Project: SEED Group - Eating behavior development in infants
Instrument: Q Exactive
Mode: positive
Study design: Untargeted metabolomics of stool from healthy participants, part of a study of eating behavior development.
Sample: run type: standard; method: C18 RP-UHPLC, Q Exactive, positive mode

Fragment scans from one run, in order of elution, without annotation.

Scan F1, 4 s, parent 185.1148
masses = { 84.9598,185.1149,143.9969,102.9703,174.9849,162.0075,163.1149,117.9798,125.9863,153.0547,120.9808,93.0367,79.0211,114.9562,116.9721 };
heights = { 100,25,24,21,16,14,11,9,9,8,7,6,5,4,4 };

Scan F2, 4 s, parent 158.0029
masses = { 125.0025,106.9919,97.0076,78.9972 };
heights = { 100,43,34,7 };

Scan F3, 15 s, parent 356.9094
masses = { 90.9767,220.9348,288.9216,320.8592 };
heights = { 100,64,26,6 };

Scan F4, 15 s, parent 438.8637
masses = { 342.8820,302.8883,370.8761,392.8583,324.8640,320.9004,90.9767,323.8672,274.8932 };
heights = { 100,84,48,29,24,24,11,10,10 };

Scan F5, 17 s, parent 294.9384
masses = { 90.9768,158.9643,248.9406,248.9676,164.9206,226.9526,262.9827,230.9306,257.9676,266.0005,266.9286,84.9598 };
heights = { 100,49,23,14,13,11,11,10,10,9,7,5 };

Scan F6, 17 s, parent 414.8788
masses = { 368.8770,378.8711,300.8849,322.8681,386.8870,396.8796,350.8681,278.9019,90.9766,360.8538,358.8687,62.9820,369.8777,80.9479,148.9822,249.7615 };
heights = { 100,54,51,26,26,18,18,9,7,6,6,5,5,4,4,4 };

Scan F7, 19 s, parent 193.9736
masses = { 189.0006,174.9850,84.9599,191.9414,158.9902,175.9555,135.0440,176.0708,161.9585,170.9734,170.9901,182.9364,184.9608,149.0600,89.0599,179.9462,56.9653,165.0073 };
heights = { 100,34,30,26,24,20,14,12,12,12,11,10,8,6,6,6,5,5 };

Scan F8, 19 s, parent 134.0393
masses = { 120.0237,84.9598,111.0233,134.0393,97.0076,102.9703,120.9809,92.9497,102.0131,56.9653,78.9972,93.0127,86.0965 };
heights = { 100,92,74,45,40,22,9,9,7,7,6,5,5 };

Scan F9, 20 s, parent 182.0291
masses = { 159.0133,113.9638,131.9743,84.9598,176.9814,159.9692,130.9819,141.9587,116.9662,144.9976,156.9976,72.9374,160.0138,167.9666,158.0172,90.9477,102.9704 };
heights = { 100,64,29,24,20,17,15,14,11,11,7,7,5,5,4,4,4 };

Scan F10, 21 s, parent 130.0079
masses = { 97.0077,88.9527,120.0237,84.9598,106.9632,78.9972,56.9653,84.0445,124.9739,102.0220,70.0654,60.9581 };
heights = { 100,61,25,18,12,12,9,6,5,5,4,4 };

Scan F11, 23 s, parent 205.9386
masses = { 191.9413,200.9466,188.9633,182.9361,178.1225,84.9599,197.9685,193.9459,161.9579,179.9577,189.9624,180.9742,170.9639,193.0019,146.9964,90.9765,190.9961,187.0086 };
heights = { 100,69,44,35,31,27,19,17,16,16,11,10,10,10,9,9,9,9 };

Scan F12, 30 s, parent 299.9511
masses = { 248.9406,230.9301,266.9512,258.9259,252.9126,276.9342,89.0598,133.0860,232.9287,270.9217,249.9397,234.9527,288.8919,84.9598,250.9402 };
heights = { 100,39,18,15,11,10,9,6,6,5,5,5,5,4,4 };

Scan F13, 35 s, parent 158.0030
masses = { 125.0025,106.9919,97.0076,78.9972 };
heights = { 100,42,34,6 };

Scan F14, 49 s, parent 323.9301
masses = { 301.0706,232.9724,216.9778,232.9285,282.9058,243.0418,250.9387,320.8863,284.8989,290.8994,297.8960,296.9285,289.8917,283.0616,300.8815,300.9163,243.1296,224.9384 };
heights = { 100,72,52,22,18,9,8,7,7,7,6,6,6,6,5,5,5,5 };

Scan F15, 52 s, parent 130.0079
masses = { 97.0077,88.9527,120.0237,106.9632,78.9973,87.0042,84.9599,124.9738,113.9638,60.9581 };
heights = { 100,60,26,15,13,11,10,6,4,4 };

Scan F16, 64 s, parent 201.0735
masses = { 176.9808,177.9799,201.0736,84.9598,184.9700,194.9909,178.9759,156.1020,177.9528,114.0550,174.9853,197.0123,191.0238,183.9857 };
heights = { 100,32,30,26,19,18,16,14,11,9,8,8,7,4 };

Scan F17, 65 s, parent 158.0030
masses = { 125.0026,106.9920,97.0077,78.9972 };
heights = { 100,44,34,7 };

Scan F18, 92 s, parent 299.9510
masses = { 248.9404,230.9300,266.9504,258.9262,252.9122,282.0752,232.9283,276.9349,249.9398,238.0861,288.8907,234.9524,250.9389,268.9119,270.9226 };
heights = { 100,36,15,12,12,9,8,7,6,6,4,4,4,4,4 };

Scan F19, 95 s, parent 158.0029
masses = { 125.0026,106.9920,97.0077,78.9972 };
heights = { 100,42,34,6 };

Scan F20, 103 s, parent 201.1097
masses = { 201.1097,176.9807,177.9799,84.9600,184.9691,194.9913,178.9766,177.9535,114.0549,197.0123,186.9573,174.9848,56.9651,102.9704,131.9739 };
heights = { 100,58,18,15,11,9,8,6,5,5,5,4,4,4,2 };

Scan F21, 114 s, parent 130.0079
masses = { 97.0077,88.9527,120.0237,87.0041,78.9972,106.9631,84.9598,124.9738,113.9637 };
heights = { 100,54,26,14,12,12,6,5,4 };

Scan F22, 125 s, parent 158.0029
masses = { 125.0025,106.9920,97.0076,78.9972 };
heights = { 100,46,34,8 };

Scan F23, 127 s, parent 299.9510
masses = { 248.9406,230.9300,266.9506,258.9245,234.9516,252.9113,276.9365,236.9208,257.9675,249.9399,265.9113,274.9173,89.0597,84.9597 };
heights = { 100,37,16,11,9,8,8,5,5,4,4,4,4,4 };

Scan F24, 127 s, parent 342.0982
masses = { 301.0708,314.8817,232.9725,216.9776,332.8930,302.0716,296.8708,283.0603 };
heights = { 100,45,31,29,12,10,8,7 };

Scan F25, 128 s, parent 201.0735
masses = { 176.9807,201.0735,177.9798,84.9596,184.9695,194.9905,177.9524,178.9767,114.0550,197.0123,131.9747,125.0027,174.9855,183.9851 };
heights = { 100,29,27,27,19,16,12,12,9,8,7,7,7,7 };

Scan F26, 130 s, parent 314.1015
masses = { 149.0596,232.9282,290.8986,296.0909,250.9379,84.9599,291.8969,238.0870,297.8971,314.1016,308.9088,105.0336,296.9166,286.9326,299.9086,276.9115,288.8929,290.9253 };
heights = { 100,74,49,49,44,22,21,21,21,21,20,17,17,16,16,16,15,8 };

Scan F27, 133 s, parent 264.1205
masses = { 173.0058,241.1048,264.1212,245.9356,246.9333,154.9949,232.9289,84.9599,240.9122,260.9140,246.1100,223.0942,242.9198,218.9476,157.0106 };
heights = { 100,89,59,19,18,17,16,16,12,12,10,9,7,6,4 };

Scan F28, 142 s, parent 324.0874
masses = { 301.0710,232.9726,216.9779,302.0732,283.0598,265.0861,232.9309,282.9061,221.0956,234.9524 };
heights = { 100,58,49,9,7,5,5,5,5,5 };

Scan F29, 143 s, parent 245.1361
masses = { 245.1365,173.0058,221.9254,230.9305,241.1053,84.9597,234.9525,222.9252,232.9350,212.0716,223.9296,154.9958,239.9365,230.0820,240.9101,204.9292,186.0550,231.9320 };
heights = { 100,89,50,49,36,21,19,16,15,15,14,13,11,11,11,9,9,5 };

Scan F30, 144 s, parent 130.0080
masses = { 97.0077,88.9527,87.0042,120.0238,78.9973,106.9633,113.9638,124.9739,60.9582 };
heights = { 100,57,32,25,12,12,9,5,4 };

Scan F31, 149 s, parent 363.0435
masses = { 353.0597,363.0440,335.0485,208.0396,226.0502,344.0544,354.0625,317.0366,180.0446,84.9598 };
heights = { 100,56,42,27,13,10,9,8,7,6 };

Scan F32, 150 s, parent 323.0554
masses = { 323.0550,301.0712,232.9727,216.9779,283.0614,232.9303,250.9392,290.8976 };
heights = { 100,46,27,23,3,3,2,2 };

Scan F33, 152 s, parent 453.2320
masses = { 453.2310,435.2202,431.0315,413.0196,385.0244,436.2261,412.8580,366.8631,323.0561,232.9291,403.0349,394.8491,328.9263,316.9236,370.8826,430.0177,356.8772,382.3087 };
heights = { 100,53,29,23,13,12,11,10,9,5,5,5,4,4,3,3,3,3 };

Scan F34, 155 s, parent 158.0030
masses = { 125.0026,106.9920,97.0077,78.9972 };
heights = { 100,45,33,8 };

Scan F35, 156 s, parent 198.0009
masses = { 174.9851,198.0011,125.0027,158.0031,156.9746,106.9920,156.0115,175.9556,176.0134,179.9904,108.0445 };
heights = { 100,41,15,9,8,7,6,5,5,5,4 };

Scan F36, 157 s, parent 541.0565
masses = { 156.0116,271.0318,108.0445,92.0495,272.0345 };
heights = { 100,71,15,6,4 };

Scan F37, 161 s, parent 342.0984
masses = { 301.0710,232.9726,216.9780,314.8810,302.0727,298.1434,324.0876,283.0605,332.8944 };
heights = { 100,37,28,14,11,9,8,7,6 };

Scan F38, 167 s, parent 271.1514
masses = { 271.1517,156.0116,108.0445,248.9406,84.9600,248.9011,192.9110,92.0497,242.9229,262.9179,233.9180,230.9307,266.9112,174.9004,220.9064,253.9130,210.9211,157.0146 };
heights = { 100,76,26,20,13,11,11,10,9,8,8,7,6,5,5,5,4,4 };

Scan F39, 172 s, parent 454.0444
masses = { 431.0304,413.0190,385.0261,403.0351,328.9228,366.8625,412.8644,300.9280,395.0060,432.0299,58.9611,99.9871,198.8977,76.8983,114.1306 };
heights = { 100,73,43,36,11,9,9,8,8,7,7,6,6,6,5 };

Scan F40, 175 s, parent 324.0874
masses = { 301.0710,232.9727,216.9779,156.0116,285.0197,312.9992,302.0721,108.0445,283.0604,92.0496,93.0574,303.9945,130.0167 };
heights = { 100,66,54,22,12,11,11,11,8,6,5,4,4 };

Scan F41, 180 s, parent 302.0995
masses = { 279.0836,182.9902,194.9902,194.9406,250.9375,212.9521,232.9734,280.0854,216.9780,290.8967,217.9570,232.9286,84.9598,166.9946 };
heights = { 100,58,54,17,13,11,11,10,9,8,7,7,6,5 };

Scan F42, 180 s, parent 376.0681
masses = { 353.0525,335.0419,334.9118,316.9026,268.9581,232.9295 };
heights = { 100,25,14,8,5,5 };

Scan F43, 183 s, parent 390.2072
masses = { 214.9986,283.0971,149.0236,367.1910,230.9933,299.0918,366.9086,348.8976,71.0858,199.0034,320.9010,284.0981,368.1931,337.2189 };
heights = { 100,99,66,56,52,44,16,16,11,11,11,9,5,4 };

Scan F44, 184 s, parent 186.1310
masses = { 163.1151,93.0368,79.0213,84.9599,95.0160,61.0109,145.1044,75.0264,163.9628,107.0524,77.0056,81.0005,102.9704,164.1176,62.9901,162.0077,181.1257,172.9684 };
heights = { 100,49,45,33,31,24,22,17,14,11,9,8,7,7,7,5,5,5 };

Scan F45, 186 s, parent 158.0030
masses = { 125.0026,106.9920,97.0077,78.9972 };
heights = { 100,44,36,8 };

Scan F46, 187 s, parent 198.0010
masses = { 174.9852,198.0011,125.0027,158.0031,106.9920,175.9556,156.9745,176.0134,84.9599,184.9610,179.9904 };
heights = { 100,44,28,15,12,11,8,8,7,5,5 };

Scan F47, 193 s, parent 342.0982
masses = { 301.0710,232.9727,216.9778,324.0876,302.0720,314.8818,283.0605 };
heights = { 100,36,31,10,9,9,7 };

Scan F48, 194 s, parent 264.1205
masses = { 173.0059,241.1049,264.1206,154.9952,223.0942,246.1100,242.1060,232.9326,84.9597,157.0110,180.0266 };
heights = { 100,90,48,17,14,10,7,4,4,4,4 };

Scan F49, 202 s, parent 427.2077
masses = { 232.9282,154.0865,250.9390,138.0914,405.0299,350.1240,223.0609,237.0764,336.1077,387.0198,382.1495,126.0913,427.2117,364.1400,362.8874,214.9176,332.1119,209.0456 };
heights = { 100,63,57,52,52,50,36,36,34,34,30,29,28,19,15,15,8,7 };

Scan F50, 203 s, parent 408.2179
masses = { 283.0971,367.1918,214.9985,230.9934,299.0916,368.1942,362.8584,385.2022,284.0981,334.8615,199.0036,390.2078,215.9995 };
heights = { 100,94,80,46,42,14,9,9,7,6,6,6,5 };

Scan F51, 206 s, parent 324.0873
masses = { 301.0712,232.9727,216.9779,302.0719,283.0605,59.0497,115.0755,234.9519,233.9722 };
heights = { 100,60,55,10,8,7,7,4,4 };

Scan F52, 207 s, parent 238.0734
masses = { 234.9615,84.9599,216.9508,216.0119,198.0010,89.0598,206.9667,188.9557,232.9727,90.9767,102.9706,105.0336,133.0862,216.9776,212.9384,192.9119,198.9838,210.9219 };
heights = { 100,83,71,48,44,22,13,13,12,12,11,10,8,8,6,4,4,4 };

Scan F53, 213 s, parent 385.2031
masses = { 232.9285,250.9388,283.0970,367.1918,214.9986,214.9180,204.9337,230.9934,299.0910,316.8794,84.9599,176.9386,186.9230,362.8878,222.9444,315.8826,158.9282,380.8976 };
heights = { 100,52,39,37,31,18,17,17,15,7,7,6,6,6,5,5,5,4 };

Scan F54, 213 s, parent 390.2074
masses = { 214.9985,283.0972,367.1917,230.9935,299.0919,149.0234,199.0036,368.1940,284.0985,337.2189,215.9986,300.0939 };
heights = { 100,94,59,55,45,22,10,9,9,7,6,4 };

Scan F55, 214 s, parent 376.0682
masses = { 353.0524,335.0418,348.1078,354.0554,334.9104,268.9579,240.9781,135.0804,224.9822 };
heights = { 100,25,12,8,8,6,6,5,4 };

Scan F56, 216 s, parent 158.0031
masses = { 125.0027,106.9921,97.0077,78.9973 };
heights = { 100,42,35,6 };

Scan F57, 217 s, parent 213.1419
masses = { 213.1420,145.0430,129.0480,195.1314,197.1107,179.1002,131.0273,84.9599,147.0221,88.9528,195.0947 };
heights = { 100,29,17,16,8,5,5,3,2,1,1 };

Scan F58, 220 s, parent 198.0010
masses = { 174.9852,125.0027,198.0011,158.0030,106.9921,176.0134,84.9599,175.9557,156.9747,184.9610,97.0077,179.9904 };
heights = { 100,46,41,25,21,16,12,12,7,6,6,5 };

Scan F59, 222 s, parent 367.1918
masses = { 214.9987,283.0969,230.9934,367.1917,299.0916,316.0627,315.0604,350.0999,320.8866,297.0502,284.0977,316.9157,329.8927,90.9768,199.0022,298.0515,340.8749 };
heights = { 100,86,61,55,45,11,10,9,9,9,5,5,5,5,4,4,4 };

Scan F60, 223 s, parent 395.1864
masses = { 385.0493,367.0387,240.9777,226.9620,395.1850,224.9828,377.1749,210.9671,230.9933,386.0515,368.0423,214.9984,370.0259,295.0606,366.8636,349.0266,352.0181,283.0972 };
heights = { 100,83,43,36,30,24,23,20,20,15,12,11,11,10,9,8,6,5 };

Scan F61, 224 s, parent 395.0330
masses = { 385.0494,367.0388,370.0258,349.0270,386.0522,368.0412,240.9776,352.0155,226.9621 };
heights = { 100,93,10,9,9,8,7,5,5 };

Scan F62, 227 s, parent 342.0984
masses = { 301.0710,232.9726,216.9778,324.0868,302.0723,283.0599,314.8817,239.9932 };
heights = { 100,33,29,12,10,6,5,5 };

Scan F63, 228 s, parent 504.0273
masses = { 444.9910,463.0015,426.9803,435.0043,58.9609,416.9937,445.9916,117.9978,99.9872,388.8466,416.8430,464.0028,481.0142,360.8961 };
heights = { 100,82,40,34,29,22,16,16,15,13,12,7,6,5 };

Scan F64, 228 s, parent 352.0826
masses = { 311.0554,226.9622,242.9569,228.9413,329.0665,232.9727,313.0350,312.0563,246.9519,90.9768,293.0446,216.9775,306.9100,243.9571,260.9671,244.9717 };
heights = { 100,70,53,29,27,13,12,10,7,6,5,4,4,4,4,4 };

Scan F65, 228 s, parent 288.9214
masses = { 90.9768,175.0015,220.9350,243.1006,266.1164,171.0140,274.9163,84.9599,265.9118,124.0872,166.0974 };
heights = { 100,32,29,20,15,8,6,6,5,4,4 };

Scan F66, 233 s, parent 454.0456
masses = { 431.0299,413.0190,385.0242,403.0346,432.0299,328.9236,300.9301,395.0089,449.0415,414.0206,58.9609,316.9247,282.9043 };
heights = { 100,70,42,24,12,11,11,10,9,6,5,5,4 };

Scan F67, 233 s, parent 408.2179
masses = { 283.0971,367.1917,214.9985,230.9933,299.0919,368.1932,284.0991,199.0036,385.2026,215.9986,300.0931,390.2073,254.0092 };
heights = { 100,95,89,46,45,15,10,9,8,6,5,5,4 };

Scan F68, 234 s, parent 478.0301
masses = { 437.0023,404.8524,418.9911,58.9610,455.0131,117.9973,435.0032,310.9156,99.9871,378.8691,432.8463,359.0290,292.9055,64.9778,133.0876,222.1533,152.9320,67.0211 };
heights = { 100,43,41,34,30,13,10,10,10,10,8,8,7,7,7,7,6,6 };

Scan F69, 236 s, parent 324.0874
masses = { 301.0712,232.9727,216.9779,302.0721,283.0604,324.0870 };
heights = { 100,60,52,11,8,5 };

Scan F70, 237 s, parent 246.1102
masses = { 173.0059,241.1048,154.9952,124.0871,157.0110,223.0945,174.9853,193.9460,158.9901 };
heights = { 100,42,17,10,6,5,5,5,5 };

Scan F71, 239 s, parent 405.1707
masses = { 405.1708,240.9777,230.9932,214.9985,224.9832,387.2357,229.0141,283.0979,352.2032,327.0868,354.8758,364.9100,309.0754,232.9280,299.0917,351.1990,333.1882,336.8647 };
heights = { 100,26,18,15,14,6,5,5,4,3,3,3,3,2,2,2,2,2 };

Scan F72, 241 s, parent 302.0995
masses = { 279.0838,182.9902,194.9902,194.9409,280.0855,212.9513,261.0730,176.9790,290.8959,217.9580,84.9598 };
heights = { 100,61,57,16,9,9,5,5,5,5,4 };

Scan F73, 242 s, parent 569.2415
masses = { 569.2427,529.1190,511.1123,493.1030,483.1175,501.1282,89.0599,307.7941,58.9612,311.2413,144.0874 };
heights = { 100,74,73,13,13,8,8,8,7,6,6 };

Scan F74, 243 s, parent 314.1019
masses = { 300.0865,232.9285,149.0600,290.8975,250.9389,84.9599,282.0761,308.9060,291.8950,279.2321,301.0906,267.9281,105.0337,95.0493,204.9336,299.9023,214.9177,276.9098 };
heights = { 100,48,45,33,29,21,13,13,12,11,11,9,8,7,6,6,6,6 };
